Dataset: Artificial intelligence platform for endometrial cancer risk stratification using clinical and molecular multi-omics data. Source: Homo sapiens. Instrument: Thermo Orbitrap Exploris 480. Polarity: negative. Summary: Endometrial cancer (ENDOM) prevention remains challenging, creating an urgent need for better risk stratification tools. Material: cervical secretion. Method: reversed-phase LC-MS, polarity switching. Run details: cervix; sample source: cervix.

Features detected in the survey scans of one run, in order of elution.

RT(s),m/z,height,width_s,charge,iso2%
48,1187.349,5.6e5,3,-,-
48,773.212,5.0e5,5,-,-
48,233.078,4.9e5,9,-,-
48,275.088,4.2e5,18,-,-
48,165.005,3.6e5,5,-,-
49,119.035,8.6e5,6,-,-
49,96.020,3.8e5,5,-,-
49,199.001,2.5e5,9,-,-
50,302.066,2.8e6,3,-,-
50,157.863,2.5e6,4,-,-
50,187.042,1.9e6,3,-,-
50,245.114,1.7e6,4,-,-
50,633.126,1.7e6,3,1,-
50,217.083,1.5e6,4,-,-
50,545.269,1.5e6,3,-,-
50,134.047,1.1e6,3,-,-
50,169.899,1.1e6,3,-,-
50,199.072,9.0e5,3,-,-
50,173.093,8.4e5,3,-,-
50,613.142,8.0e5,3,-,-
50,587.125,7.8e5,3,-,-
50,404.014,6.6e5,3,-,-
50,185.057,5.8e5,5,-,-
50,229.083,5.8e5,3,-,-
50,116.035,5.5e5,5,-,-
50,322.044,5.3e5,7,-,-
50,662.102,5.3e5,3,-,-
50,147.986,5.3e5,3,-,-
50,161.857,4.9e5,3,-,-
50,855.238,4.4e5,4,-,-
50,122.894,4.4e5,4,-,-
50,229.048,4.4e5,3,-,-
50,252.945,3.8e5,3,-,-
50,174.041,2.5e6,3,-,-
50,168.018,2.4e6,3,-,-
50,71.014,2.3e6,4,-,-
50,282.084,2.3e6,3,-,-
50,127.870,2.2e6,3,-,-
50,185.994,2.0e6,3,-,-
50,226.977,1.8e6,3,-,-
